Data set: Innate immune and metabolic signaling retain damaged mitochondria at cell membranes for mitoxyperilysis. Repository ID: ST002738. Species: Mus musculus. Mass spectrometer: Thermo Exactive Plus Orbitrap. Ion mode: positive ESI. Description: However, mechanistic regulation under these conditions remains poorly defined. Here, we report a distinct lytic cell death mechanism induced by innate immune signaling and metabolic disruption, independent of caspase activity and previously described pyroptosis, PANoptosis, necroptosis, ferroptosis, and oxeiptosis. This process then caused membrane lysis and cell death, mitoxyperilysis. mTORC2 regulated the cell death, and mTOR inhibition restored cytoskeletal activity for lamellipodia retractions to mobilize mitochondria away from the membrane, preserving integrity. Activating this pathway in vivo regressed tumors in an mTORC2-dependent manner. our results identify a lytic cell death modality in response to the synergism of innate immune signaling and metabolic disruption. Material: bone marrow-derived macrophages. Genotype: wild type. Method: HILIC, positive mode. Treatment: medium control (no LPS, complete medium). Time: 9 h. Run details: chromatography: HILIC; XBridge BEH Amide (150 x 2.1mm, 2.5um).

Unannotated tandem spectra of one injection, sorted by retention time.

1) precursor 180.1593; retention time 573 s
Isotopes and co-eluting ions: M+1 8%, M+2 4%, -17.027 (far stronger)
80.9479 (19), 98.8993 (3), 105.0336 (100)

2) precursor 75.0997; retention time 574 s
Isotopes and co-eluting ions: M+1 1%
58.0290 (1), 75.0998 (100)

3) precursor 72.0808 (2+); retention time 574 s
55.0546 (12), 56.0497 (1), 57.0576 (4), 72.0808 (100)

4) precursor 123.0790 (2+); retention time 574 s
67.0543 (5), 80.0495 (10), 81.0699 (11), 82.0526 (100), 95.0856 (5), 123.0804 (38)

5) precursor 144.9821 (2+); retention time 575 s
57.0702 (5), 58.0654 (5), 62.9293 (15), 89.0597 (5), 100.1121 (9), 103.9555 (5), 121.9662 (100)

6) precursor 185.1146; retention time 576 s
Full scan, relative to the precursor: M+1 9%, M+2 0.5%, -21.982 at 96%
74.8874 (1), 81.0022 (1), 112.0994 (1), 112.9662 (1), 119.0836 (1), 139.1553 (1), 141.1388 (7), 156.1439 (1), 170.1891 (1), 183.1132 (1), 185.1148 (100)

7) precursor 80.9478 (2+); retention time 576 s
50.4783 (1), 51.2694 (1), 54.0342 (31), 54.4336 (1), 65.1698 (1), 67.7324 (1), 74.4330 (1), 77.3896 (1), 79.0541 (2), 80.9478 (100), 91.4892 (1)

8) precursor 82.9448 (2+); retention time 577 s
55.0546 (100), 56.0498 (41), 82.9449 (58), 91.6226 (3)

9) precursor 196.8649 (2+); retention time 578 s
62.9819 (10), 80.9479 (100), 130.0002 (15), 171.0005 (23)

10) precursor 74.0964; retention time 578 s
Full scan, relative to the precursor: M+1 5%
74.0600 (1), 74.0964 (100)

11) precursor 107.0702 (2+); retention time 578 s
63.0442 (19), 89.0597 (100), 93.4205 (3), 105.0439 (3), 107.0701 (5)

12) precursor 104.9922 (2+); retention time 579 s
50.4689 (4), 52.7674 (4), 53.7739 (4), 62.8371 (4), 62.9293 (6), 64.0184 (5), 75.5805 (6), 77.0385 (9), 79.0544 (9), 86.8087 (5), 87.0441 (22), 89.4724 (5), 95.0492 (100), 97.8762 (6), 103.0544 (11), 106.5792 (5), 119.7093 (6)

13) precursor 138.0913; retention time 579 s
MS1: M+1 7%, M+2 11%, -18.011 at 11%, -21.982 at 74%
138.0175 (1), 138.0550 (1), 138.0914 (100), 138.1278 (2)

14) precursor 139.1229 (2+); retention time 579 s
68.0495 (1), 68.9972 (8), 70.0652 (3), 80.9479 (38), 81.0698 (1), 96.0808 (3), 97.0761 (13), 98.0964 (12), 110.0840 (2), 111.0077 (5), 111.0917 (11), 122.0964 (4), 124.0996 (1), 139.1230 (100)

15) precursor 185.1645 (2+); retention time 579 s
51.4745 (5), 54.0639 (5), 58.7616 (6), 60.1401 (5), 64.6655 (6), 70.1059 (6), 72.0808 (15), 97.0759 (6), 107.5145 (6), 112.6927 (6), 116.2490 (6), 122.1212 (6), 122.2989 (6), 124.2106 (6), 139.9659 (7), 141.1387 (100), 167.1542 (10), 171.9258 (6), 185.1651 (99)

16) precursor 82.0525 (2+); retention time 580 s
53.5592 (17), 55.0358 (18), 55.0375 (29), 62.2592 (21), 64.9969 (27), 65.3055 (19), 67.0418 (23), 82.0525 (100), 99.6253 (22)

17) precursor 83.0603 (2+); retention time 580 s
53.0389 (3), 55.0546 (88), 56.0498 (35), 83.0604 (100)

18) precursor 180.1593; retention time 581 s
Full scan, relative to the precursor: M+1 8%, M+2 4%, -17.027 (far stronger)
80.9478 (28), 105.0335 (100), 155.1958 (11)

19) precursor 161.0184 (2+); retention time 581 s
55.8447 (2), 57.0700 (2), 58.1706 (2), 58.2258 (2), 62.1841 (2), 62.9819 (41), 72.1310 (2), 72.6824 (2), 73.1592 (2), 77.7878 (2), 79.0291 (2), 87.0441 (21), 93.0444 (3), 103.2626 (2), 105.6141 (2), 109.8779 (2), 111.7544 (2), 114.0373 (4), 114.2257 (2), 115.0405 (26), 122.2013 (2), 130.8812 (2), 132.3279 (2), 133.1014 (3), 144.0653 (2), 144.0811 (2), 155.5056 (3), 161.0185 (100)

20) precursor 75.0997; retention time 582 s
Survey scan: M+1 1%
58.0291 (1), 75.0998 (100)

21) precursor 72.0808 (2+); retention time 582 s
55.0546 (13), 57.0576 (5), 72.0808 (100)

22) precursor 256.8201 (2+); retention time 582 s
80.9479 (100), 82.9449 (34), 102.0913 (4), 171.0006 (3), 196.9798 (4)

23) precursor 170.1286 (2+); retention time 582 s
59.0607 (6), 68.0496 (7), 70.0652 (15), 92.0495 (5), 93.0573 (4), 111.0917 (100), 112.0757 (4), 134.0601 (12), 152.0707 (71), 170.1288 (11)

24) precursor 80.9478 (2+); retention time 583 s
54.0342 (37), 64.0692 (1), 71.0447 (1), 79.0542 (6), 80.9479 (100), 82.8619 (1)

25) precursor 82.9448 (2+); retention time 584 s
53.0389 (3), 55.0546 (100), 56.0498 (39), 82.9449 (53)

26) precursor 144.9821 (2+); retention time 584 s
62.9292 (15), 89.0597 (3), 100.1121 (4), 103.9555 (4), 121.9662 (100)

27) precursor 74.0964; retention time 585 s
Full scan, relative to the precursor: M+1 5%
74.0601 (1), 74.0964 (100)

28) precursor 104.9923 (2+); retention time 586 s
50.3455 (60), 59.3710 (61), 61.0285 (72), 68.6706 (60), 95.0491 (100), 109.0788 (81)

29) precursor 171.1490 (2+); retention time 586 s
55.0546 (4), 59.0606 (3), 72.0444 (46), 83.0855 (13), 89.0709 (68), 111.0916 (4), 112.0950 (10), 135.0634 (5), 153.0739 (30), 153.1387 (5), 171.1492 (100)

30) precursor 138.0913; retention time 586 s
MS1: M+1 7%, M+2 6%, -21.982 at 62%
138.0174 (1), 138.0550 (1), 138.0914 (100), 138.1277 (2)

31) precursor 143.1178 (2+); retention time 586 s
55.0545 (1), 57.0701 (1), 58.0735 (1), 59.0606 (5), 71.0604 (5), 72.0808 (2), 82.9449 (4), 84.0808 (4), 85.0648 (1), 96.0808 (4), 100.1120 (1), 102.0913 (2), 125.1074 (24), 143.1180 (100)

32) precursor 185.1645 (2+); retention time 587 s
55.5670 (3), 58.7834 (4), 70.0651 (4), 70.5132 (3), 72.0808 (9), 78.6138 (4), 91.6221 (6), 97.0762 (4), 97.6809 (5), 100.1119 (5), 108.4725 (4), 112.0995 (6), 112.6691 (4), 114.0911 (9), 126.1278 (6), 128.9530 (4), 138.6819 (4), 141.1387 (70), 167.1544 (7), 169.1317 (4), 176.0042 (5), 177.5027 (4), 185.1649 (100)

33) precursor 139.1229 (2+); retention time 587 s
68.0496 (2), 68.9972 (8), 70.0652 (3), 80.9479 (36), 81.0698 (1), 93.0699 (1), 96.0808 (4), 97.0761 (12), 98.0965 (14), 110.0838 (1), 111.0076 (6), 111.0917 (10), 122.0965 (3), 124.0997 (2), 139.1230 (100)

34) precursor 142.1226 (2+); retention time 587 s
55.0546 (48), 57.0702 (100), 59.0606 (5), 60.0446 (11), 72.0807 (4), 83.0491 (14), 83.0855 (11), 98.0964 (6), 100.0506 (7), 100.0869 (9), 101.0962 (10), 114.0914 (17), 142.1228 (18)

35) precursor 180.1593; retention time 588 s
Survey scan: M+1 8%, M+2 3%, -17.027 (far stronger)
61.9221 (14), 63.9086 (14), 80.9478 (100), 105.0335 (29), 107.0701 (18), 121.8730 (17), 149.9693 (21), 152.0600 (17), 170.1479 (21)

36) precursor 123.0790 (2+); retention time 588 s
80.0494 (7), 81.0699 (11), 82.0526 (100), 95.0854 (5), 123.0804 (28)

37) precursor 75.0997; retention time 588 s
58.0289 (1), 75.0998 (100)

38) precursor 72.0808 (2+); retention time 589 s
55.0545 (13), 57.0576 (5), 72.0808 (100)

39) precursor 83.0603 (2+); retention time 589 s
53.0389 (3), 55.0546 (94), 56.0498 (24), 83.0603 (100)

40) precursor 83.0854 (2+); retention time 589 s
55.0546 (100), 56.0498 (20), 83.0855 (8)

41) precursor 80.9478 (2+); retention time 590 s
54.0342 (40), 60.5763 (1), 68.7277 (1), 79.0541 (6), 80.9478 (100), 84.2987 (1)

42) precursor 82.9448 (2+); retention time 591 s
53.0389 (4), 55.0545 (100), 56.0498 (17), 82.9448 (41)

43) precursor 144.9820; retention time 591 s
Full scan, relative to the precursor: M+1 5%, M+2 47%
62.9292 (15), 100.1120 (4), 103.9554 (4), 121.9661 (100)

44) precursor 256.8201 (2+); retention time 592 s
80.9479 (100), 82.9449 (33)

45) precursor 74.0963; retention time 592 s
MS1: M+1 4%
74.0600 (1), 74.0964 (100)

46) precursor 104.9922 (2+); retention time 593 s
51.7625 (36), 53.5727 (33), 59.7134 (41), 62.1415 (33), 62.9292 (41), 65.7046 (43), 67.2435 (32), 73.9346 (34), 75.1684 (37), 84.1004 (42), 86.3502 (34), 87.0442 (90), 91.6224 (100), 107.0351 (38), 115.2963 (40)

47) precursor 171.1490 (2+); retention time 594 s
55.0546 (4), 59.0606 (3), 72.0444 (42), 83.0855 (12), 89.0709 (68), 111.0917 (5), 112.0950 (11), 135.0633 (17), 153.0739 (83), 153.1386 (5), 171.1492 (100)

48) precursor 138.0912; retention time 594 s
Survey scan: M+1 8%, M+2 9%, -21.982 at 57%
138.0174 (1), 138.0914 (100), 138.1277 (2)

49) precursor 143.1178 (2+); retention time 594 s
55.0545 (1), 57.0701 (1), 58.0735 (1), 59.0606 (5), 71.0604 (6), 72.0808 (2), 82.9449 (3), 84.0808 (3), 85.0647 (1), 96.0808 (4), 100.1121 (2), 102.0914 (3), 125.1074 (24), 143.1179 (100)

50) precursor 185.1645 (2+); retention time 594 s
55.1294 (2), 55.2454 (2), 56.5116 (2), 56.9282 (2), 58.6365 (2), 59.0606 (11), 70.0652 (2), 71.9422 (2), 72.0808 (5), 77.8694 (2), 86.8511 (2), 88.9507 (3), 98.0964 (3), 100.1122 (18), 112.0995 (10), 114.0915 (4), 124.1115 (2), 125.1074 (3), 126.1277 (10), 141.1386 (55), 147.0535 (3), 158.5434 (3), 161.9109 (2), 167.1542 (4), 185.1648 (100), 200.9268 (3)

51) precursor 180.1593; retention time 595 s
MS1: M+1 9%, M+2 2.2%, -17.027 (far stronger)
51.0608 (15), 52.9296 (18), 80.9479 (53), 88.9990 (25), 90.0999 (22), 114.1083 (20), 116.9352 (22), 162.0915 (100)
